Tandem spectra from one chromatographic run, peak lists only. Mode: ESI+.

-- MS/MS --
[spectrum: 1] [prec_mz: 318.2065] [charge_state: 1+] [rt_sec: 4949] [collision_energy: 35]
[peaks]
- 127.9970 | 100
- 182.1305 | 66
- 300.1594 | 37
- 169.9757 | 37
- 258.1966 | 15
- 161.0551 | 11
- 143.0369 | 6
- 129.0049 | 5
- 171.0780 | 5
- 290.3214 | 4
- 259.2126 | 4
- 241.2177 | 4

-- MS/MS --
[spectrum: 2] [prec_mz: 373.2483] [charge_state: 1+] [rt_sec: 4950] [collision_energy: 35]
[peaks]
- 356.3223 | 100
- 341.2735 | 59
- 357.2794 | 37
- 203.0762 | 36
- 324.3129 | 26
- 313.3136 | 26
- 342.2805 | 21
- 314.2995 | 14
- 338.3037 | 9
- 323.3414 | 9
- 290.3188 | 8
- 330.2797 | 8
- 325.3156 | 8
- 345.3972 | 6
- 204.1844 | 6
- 339.2863 | 6
- 282.2815 | 5
- 328.3248 | 5
- 220.1762 | 5
- 295.2692 | 5
- 296.2560 | 5
- 258.2028 | 4
- 302.3060 | 4

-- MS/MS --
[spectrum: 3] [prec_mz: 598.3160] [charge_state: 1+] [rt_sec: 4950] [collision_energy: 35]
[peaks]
- 262.1074 | 100
- 580.4986 | 31
- 420.1808 | 10
- 182.0493 | 8
- 184.9730 | 7
- 243.8932 | 5

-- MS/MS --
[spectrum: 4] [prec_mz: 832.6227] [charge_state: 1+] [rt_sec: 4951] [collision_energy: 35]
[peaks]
- 496.4388 | 100
- 419.4880 | 16
- 337.3586 | 4

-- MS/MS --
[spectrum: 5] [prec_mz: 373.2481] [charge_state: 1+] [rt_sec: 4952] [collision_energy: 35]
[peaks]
- 356.2105 | 100
- 341.2698 | 52
- 357.2679 | 45
- 203.0675 | 29
- 342.3005 | 26
- 313.2892 | 22
- 324.3203 | 19
- 314.3293 | 15
- 325.3145 | 11
- 290.2094 | 9
- 338.3156 | 8
- 330.2863 | 7
- 345.3694 | 7
- 204.1117 | 7
- 339.3573 | 6
- 296.3329 | 6
- 282.2469 | 6
- 220.1750 | 5
- 295.2805 | 5
- 283.2874 | 4
- 230.1379 | 4
- 302.3074 | 4

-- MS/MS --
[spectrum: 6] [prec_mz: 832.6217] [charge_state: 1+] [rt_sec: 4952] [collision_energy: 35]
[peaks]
- 496.4364 | 100
- 419.3766 | 17
- 337.3773 | 5

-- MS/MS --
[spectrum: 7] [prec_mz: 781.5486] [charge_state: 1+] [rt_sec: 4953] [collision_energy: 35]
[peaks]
- 763.4711 | 100
- 762.3581 | 38
- 574.4133 | 21
- 606.4046 | 19
- 712.6877 | 19
- 659.3549 | 17
- 749.4250 | 16
- 645.5481 | 13
- 735.5792 | 13
- 572.5552 | 13
- 692.0053 | 12
- 747.7762 | 12
- 548.4013 | 10
- 570.6883 | 10
- 507.0422 | 10
- 664.6854 | 10
- 717.0404 | 10
- 693.7073 | 10
- 745.5316 | 9
- 627.9832 | 9
- 638.3878 | 9
- 772.3519 | 8
- 468.7849 | 8
- 581.5000 | 8
- 695.6692 | 7
- 736.5374 | 7
- 501.0374 | 7
- 559.1844 | 7

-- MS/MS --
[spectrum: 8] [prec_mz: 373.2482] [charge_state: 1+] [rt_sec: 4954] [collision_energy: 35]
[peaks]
- 356.3411 | 100
- 341.2888 | 58
- 357.2692 | 44
- 203.1017 | 31
- 342.3051 | 25
- 313.3005 | 23
- 324.3342 | 21
- 314.3148 | 16
- 325.3043 | 10
- 338.3243 | 8
- 345.3359 | 8
- 290.3423 | 8
- 330.3135 | 7
- 339.3338 | 7
- 204.1303 | 6
- 296.3151 | 6
- 282.2999 | 6
- 220.2612 | 5
- 295.2879 | 5
- 302.3162 | 5
- 328.3483 | 5
- 258.2303 | 5

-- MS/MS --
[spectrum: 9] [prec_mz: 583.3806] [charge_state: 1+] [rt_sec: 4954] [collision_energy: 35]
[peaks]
- 515.3948 | 100
- 497.5648 | 11

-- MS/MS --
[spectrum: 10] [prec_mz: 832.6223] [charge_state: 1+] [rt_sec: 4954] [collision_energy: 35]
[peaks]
- 496.4014 | 100
- 419.4369 | 16
- 337.3803 | 5

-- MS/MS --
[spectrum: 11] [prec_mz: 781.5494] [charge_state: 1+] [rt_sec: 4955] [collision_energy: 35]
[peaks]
- 762.8391 | 100
- 713.1381 | 35
- 748.1569 | 33
- 715.6835 | 28
- 685.2897 | 26
- 692.0878 | 22
- 645.9511 | 21
- 532.3141 | 19
- 719.5129 | 18
- 569.0850 | 16
- 721.5740 | 15
- 651.8037 | 14
- 734.8161 | 14
- 519.5564 | 13
- 648.8563 | 13
- 730.4621 | 13
- 528.5876 | 12
- 609.7498 | 12
- 377.1933 | 12
- 597.3063 | 11
- 753.7315 | 11
- 745.6719 | 10
- 763.6713 | 10
- 555.3392 | 10
- 300.3406 | 10
- 758.3505 | 10
- 521.4608 | 10
- 506.3561 | 9

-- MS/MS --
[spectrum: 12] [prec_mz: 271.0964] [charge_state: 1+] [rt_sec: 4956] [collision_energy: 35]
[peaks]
- 202.9888 | 100

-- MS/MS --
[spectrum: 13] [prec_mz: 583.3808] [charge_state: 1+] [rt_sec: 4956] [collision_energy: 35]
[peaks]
- 515.3837 | 100
- 497.4373 | 11

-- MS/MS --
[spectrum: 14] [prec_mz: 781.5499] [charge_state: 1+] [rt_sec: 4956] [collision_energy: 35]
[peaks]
- 762.8685 | 100
- 763.8124 | 75
- 707.9393 | 64
- 563.2867 | 44
- 503.3553 | 42
- 768.8784 | 40
- 732.0516 | 34
- 612.4659 | 34
- 682.3980 | 32
- 441.2891 | 32
- 680.8061 | 31
- 275.1558 | 29
- 745.3419 | 29
- 600.3427 | 26
- 634.2730 | 26
- 647.7021 | 26
- 585.2842 | 25
- 547.8445 | 24
- 691.6669 | 24
- 602.9987 | 24
- 716.5640 | 24
- 688.5530 | 22
- 570.6232 | 22
- 636.6196 | 22
- 645.4484 | 21
- 653.7389 | 21
- 719.7887 | 21
- 652.2370 | 19

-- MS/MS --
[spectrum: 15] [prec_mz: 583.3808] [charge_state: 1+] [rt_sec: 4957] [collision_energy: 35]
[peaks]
- 515.4374 | 100
- 516.4160 | 34
- 497.4677 | 11

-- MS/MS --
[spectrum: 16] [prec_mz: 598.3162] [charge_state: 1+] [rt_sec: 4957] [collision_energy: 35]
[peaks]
- 262.1065 | 100
- 580.5229 | 29
- 182.0944 | 9
- 244.0847 | 9
- 184.9372 | 8
- 579.7945 | 6

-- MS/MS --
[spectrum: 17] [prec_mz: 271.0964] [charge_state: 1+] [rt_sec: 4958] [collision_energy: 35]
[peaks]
- 202.9981 | 100

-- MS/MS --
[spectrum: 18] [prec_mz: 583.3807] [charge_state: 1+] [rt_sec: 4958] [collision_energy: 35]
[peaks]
- 515.3757 | 100
- 497.4488 | 11

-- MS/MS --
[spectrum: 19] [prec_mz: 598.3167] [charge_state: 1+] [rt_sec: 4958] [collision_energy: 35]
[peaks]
- 262.0754 | 100
- 580.4999 | 29
- 184.9897 | 9
- 244.0150 | 7
- 182.0613 | 7
- 579.7707 | 6
- 502.4338 | 4

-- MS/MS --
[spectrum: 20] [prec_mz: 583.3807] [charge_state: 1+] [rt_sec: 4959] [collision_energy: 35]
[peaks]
- 515.4170 | 100
- 516.4608 | 34
- 497.4920 | 10

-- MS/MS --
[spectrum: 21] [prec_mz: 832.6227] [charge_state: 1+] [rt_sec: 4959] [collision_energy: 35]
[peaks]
- 496.4186 | 100
- 497.5206 | 25
- 419.3286 | 15
- 337.3217 | 6

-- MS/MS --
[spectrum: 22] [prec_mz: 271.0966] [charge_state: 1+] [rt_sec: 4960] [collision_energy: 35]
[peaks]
- 202.9925 | 100

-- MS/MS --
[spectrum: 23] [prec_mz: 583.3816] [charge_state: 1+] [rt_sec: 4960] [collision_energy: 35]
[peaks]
- 515.4457 | 100
- 516.4069 | 35
- 497.4921 | 10
- 498.5424 | 4

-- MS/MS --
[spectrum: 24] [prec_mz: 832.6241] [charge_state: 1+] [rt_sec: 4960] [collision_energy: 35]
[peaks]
- 496.4467 | 100
- 497.4545 | 25
- 419.3839 | 16

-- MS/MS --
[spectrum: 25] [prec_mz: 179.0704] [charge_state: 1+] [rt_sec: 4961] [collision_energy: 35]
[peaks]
- 150.9578 | 100
- 148.9972 | 24
- 137.0042 | 19
- 146.9572 | 13
- 118.9503 | 10
- 160.9605 | 9
- 109.0576 | 5
- 133.0504 | 5

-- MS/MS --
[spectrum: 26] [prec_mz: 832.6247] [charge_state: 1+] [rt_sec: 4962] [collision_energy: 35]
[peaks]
- 496.4307 | 100
- 497.4467 | 25
- 419.3766 | 14
- 337.4084 | 5

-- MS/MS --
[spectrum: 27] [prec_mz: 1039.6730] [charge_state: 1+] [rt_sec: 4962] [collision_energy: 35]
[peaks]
- 520.3646 | 100
- 502.4346 | 37
- 623.3727 | 13
- 534.4434 | 8

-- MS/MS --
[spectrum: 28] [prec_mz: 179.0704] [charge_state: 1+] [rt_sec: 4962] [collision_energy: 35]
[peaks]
- 151.0073 | 100
- 148.9990 | 25
- 136.9832 | 20
- 146.9870 | 14
- 118.9859 | 10
- 160.9854 | 10
- 109.0376 | 5
- 133.0014 | 4

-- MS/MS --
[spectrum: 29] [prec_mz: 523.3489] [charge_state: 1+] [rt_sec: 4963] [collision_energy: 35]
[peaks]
- 504.4560 | 100
- 505.3925 | 50
- 183.9751 | 29
- 503.8299 | 13
- 185.0728 | 13
- 186.1192 | 11
- 473.4692 | 9
- 491.4490 | 8
- 192.9987 | 6
- 502.3969 | 5

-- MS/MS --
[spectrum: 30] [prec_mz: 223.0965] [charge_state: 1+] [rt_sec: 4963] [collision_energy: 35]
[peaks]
- 195.0027 | 100
- 193.0644 | 67
- 165.0916 | 29
- 208.0381 | 21
- 191.0570 | 14
- 182.1266 | 13
- 163.0950 | 5
- 207.0457 | 5

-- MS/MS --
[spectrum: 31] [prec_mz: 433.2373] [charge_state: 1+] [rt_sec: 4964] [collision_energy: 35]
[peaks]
- 403.3433 | 100
- 402.2618 | 84
- 335.2549 | 53
- 349.2499 | 46
- 418.4085 | 42
- 321.2160 | 42
- 405.4939 | 36
- 415.3382 | 24
- 314.2740 | 21
- 305.3614 | 20
- 269.1582 | 18
- 375.2924 | 17
- 195.1470 | 15
- 283.1528 | 15
- 404.8655 | 15
- 271.2495 | 14
- 319.2441 | 14
- 295.0917 | 13
- 245.1581 | 13
- 259.0403 | 12
- 347.1245 | 12
- 318.3879 | 12
- 401.2570 | 12
- 221.1235 | 10
- 371.3735 | 9
- 392.1605 | 9
- 419.4326 | 9
- 315.8151 | 9

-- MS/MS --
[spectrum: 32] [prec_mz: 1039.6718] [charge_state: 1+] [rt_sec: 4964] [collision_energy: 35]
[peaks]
- 520.3517 | 100
- 502.5098 | 31
- 534.5371 | 8
- 623.4254 | 7

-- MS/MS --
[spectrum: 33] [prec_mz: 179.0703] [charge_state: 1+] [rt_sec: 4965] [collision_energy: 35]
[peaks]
- 150.9682 | 100
- 148.9790 | 25
- 137.0009 | 19
- 146.9884 | 15
- 161.0161 | 11
- 118.9623 | 10
- 133.0409 | 5
- 108.9382 | 5

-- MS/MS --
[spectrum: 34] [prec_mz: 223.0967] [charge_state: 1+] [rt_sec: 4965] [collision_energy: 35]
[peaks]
- 195.0271 | 100
- 193.0599 | 70
- 165.0284 | 29
- 208.0349 | 21
- 181.9616 | 15
- 191.0594 | 12
- 163.1041 | 6

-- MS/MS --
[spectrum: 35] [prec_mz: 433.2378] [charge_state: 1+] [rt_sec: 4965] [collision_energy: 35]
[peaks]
- 403.3727 | 100
- 402.2175 | 63
- 405.4152 | 58
- 418.3853 | 55
- 335.2379 | 50
- 321.1695 | 49
- 363.2599 | 36
- 349.2861 | 36
- 414.9264 | 33
- 271.0833 | 25
- 375.3647 | 23
- 401.2468 | 19
- 319.1957 | 19
- 195.1283 | 17
- 268.9874 | 17
- 404.3426 | 16
- 416.0231 | 15
- 314.3312 | 14
- 373.3209 | 13
- 417.2937 | 13
- 283.1259 | 13
- 371.3082 | 11
- 221.0097 | 10
- 307.0897 | 10
- 297.3188 | 10
- 245.0921 | 9
- 277.1791 | 9
- 392.4144 | 9

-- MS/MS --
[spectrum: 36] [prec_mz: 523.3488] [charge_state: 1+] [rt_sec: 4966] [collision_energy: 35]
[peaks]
- 505.4013 | 100
- 504.4802 | 56
- 184.0075 | 26
- 491.4008 | 17
- 473.4778 | 15
- 184.9847 | 13
- 186.0775 | 12
- 503.6552 | 11
- 193.1349 | 10

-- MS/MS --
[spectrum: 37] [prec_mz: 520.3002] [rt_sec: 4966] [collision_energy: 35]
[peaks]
- 502.4059 | 100
- 184.1022 | 32

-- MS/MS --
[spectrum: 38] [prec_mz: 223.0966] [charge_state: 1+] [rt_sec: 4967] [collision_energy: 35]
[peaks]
- 195.0000 | 100
- 193.0459 | 70
- 165.0966 | 28
- 208.0378 | 21
- 182.1134 | 13
- 191.0778 | 13
- 163.1071 | 5

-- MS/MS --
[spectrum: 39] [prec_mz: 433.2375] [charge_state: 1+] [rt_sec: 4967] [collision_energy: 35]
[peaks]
- 403.3337 | 100
- 402.2552 | 85
- 405.4622 | 34
- 418.3186 | 33
- 335.2528 | 32
- 321.1791 | 30
- 349.3419 | 25
- 363.3466 | 23
- 314.2704 | 18
- 362.3823 | 17
- 375.3785 | 17
- 401.1726 | 15
- 404.2341 | 15
- 348.3556 | 13
- 307.1042 | 12
- 194.9547 | 12
- 245.1757 | 12
- 414.9408 | 11
- 291.1612 | 10
- 283.2701 | 10
- 391.3889 | 10
- 216.1342 | 9
- 333.0964 | 9
- 264.0856 | 9
- 347.2692 | 8
- 308.2114 | 8
- 336.3262 | 7
- 271.2436 | 7

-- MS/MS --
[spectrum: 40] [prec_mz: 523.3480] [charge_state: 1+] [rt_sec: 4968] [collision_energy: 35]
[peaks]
- 505.4313 | 100
- 504.5621 | 59
- 183.9939 | 28
- 473.3731 | 19
- 491.4391 | 17
- 184.9991 | 14
- 186.1149 | 14
- 193.1154 | 12
- 503.4572 | 11

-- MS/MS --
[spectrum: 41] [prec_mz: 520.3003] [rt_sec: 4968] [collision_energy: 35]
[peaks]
- 502.4186 | 100
- 184.0079 | 31

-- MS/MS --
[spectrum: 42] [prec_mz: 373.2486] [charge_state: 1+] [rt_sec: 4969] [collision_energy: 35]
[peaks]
- 356.3001 | 100
- 341.3072 | 65
- 203.1327 | 31
- 313.3097 | 30
- 324.3168 | 27
- 338.3182 | 11
- 290.2678 | 10
- 323.2893 | 9
- 330.2909 | 8
- 345.3143 | 6
- 314.3076 | 6
- 295.1967 | 6
- 220.1606 | 6
- 282.2903 | 5
- 258.1892 | 5

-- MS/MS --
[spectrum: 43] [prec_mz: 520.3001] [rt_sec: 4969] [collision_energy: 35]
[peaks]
- 502.4388 | 100
- 183.9988 | 31

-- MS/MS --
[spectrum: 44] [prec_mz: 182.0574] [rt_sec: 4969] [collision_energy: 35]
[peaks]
- 166.9138 | 100

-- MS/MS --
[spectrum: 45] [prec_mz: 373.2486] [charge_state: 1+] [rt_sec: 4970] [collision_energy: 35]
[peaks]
- 358.2962 | 100
- 357.3461 | 60
- 343.3805 | 56
- 342.3726 | 26
- 315.1892 | 25
- 204.0545 | 20
- 325.3082 | 19
- 326.3596 | 18
- 314.2591 | 13
- 205.0122 | 12
- 203.0617 | 11
- 340.2983 | 10
- 303.2896 | 7
- 316.3633 | 7
- 360.3703 | 6
- 297.3481 | 6
- 332.2377 | 6
- 324.2895 | 6
- 329.2928 | 5
- 330.3466 | 5
- 331.2756 | 5
- 296.2589 | 5
- 292.3462 | 5
- 291.3264 | 5
- 284.1936 | 4
- 339.3490 | 4
- 302.3315 | 4
- 289.2579 | 4

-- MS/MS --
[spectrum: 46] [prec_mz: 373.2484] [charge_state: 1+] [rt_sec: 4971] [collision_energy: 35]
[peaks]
- 356.3393 | 100
- 341.3443 | 65
- 203.0550 | 33
- 313.2847 | 28
- 324.2784 | 24
- 338.3045 | 11
- 323.3395 | 10
- 290.2824 | 9
- 330.2904 | 8
- 345.4214 | 7
- 295.2509 | 6
- 314.3459 | 6
- 282.3037 | 5
- 220.2123 | 5
- 287.2884 | 4
- 328.3223 | 4
- 296.3557 | 4

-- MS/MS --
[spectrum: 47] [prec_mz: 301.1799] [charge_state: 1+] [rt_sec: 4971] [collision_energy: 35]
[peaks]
- 286.1842 | 100
- 273.2534 | 21
- 188.1805 | 18
- 269.2018 | 17
- 189.1355 | 16
- 283.1770 | 14
- 241.0704 | 8
- 270.2972 | 7
- 255.0931 | 6
- 272.3142 | 6
- 230.9820 | 6
- 284.2073 | 5
- 245.1646 | 4

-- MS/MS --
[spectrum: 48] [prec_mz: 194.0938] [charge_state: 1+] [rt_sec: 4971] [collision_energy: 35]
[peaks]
- 178.9764 | 100
- 165.0484 | 23
- 163.0412 | 18
- 162.0705 | 9
- 161.0316 | 7
- 132.9836 | 4

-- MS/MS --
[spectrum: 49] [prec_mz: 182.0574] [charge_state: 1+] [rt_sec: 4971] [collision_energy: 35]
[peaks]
- 166.9376 | 100

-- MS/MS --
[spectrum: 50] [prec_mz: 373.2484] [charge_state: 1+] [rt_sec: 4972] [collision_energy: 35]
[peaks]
- 356.3055 | 100
- 341.2885 | 64
- 313.2588 | 34
- 203.0463 | 32
- 324.3469 | 25
- 290.2599 | 11
- 338.2888 | 11
- 323.2956 | 10
- 330.3222 | 8
- 314.3082 | 7
- 295.2014 | 6
- 220.1536 | 6
- 282.2769 | 6
- 345.3655 | 5
- 258.2606 | 5
- 287.2933 | 4

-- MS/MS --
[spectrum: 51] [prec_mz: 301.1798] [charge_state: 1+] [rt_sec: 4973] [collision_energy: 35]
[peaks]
- 286.1375 | 100
- 241.2096 | 55
- 273.2465 | 27
- 259.2057 | 20
- 188.1112 | 18
- 189.0182 | 18
- 269.1660 | 13
- 283.1749 | 13
- 245.1540 | 13
- 287.1732 | 10
- 217.1416 | 9
- 272.2300 | 8
- 202.0967 | 8
- 257.1377 | 7
- 255.1764 | 7
- 149.1732 | 5
- 231.2030 | 4

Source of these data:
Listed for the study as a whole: Petroselinum crispum, blank sample
MS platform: LTQ-FT (Thermo Fisher Scientific)
Sample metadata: organism: Petroselinum crispum; cultivar: Paramount; tissue: root; treatment: cultivation shelf grown
Project: LC-MS analysis of parsley
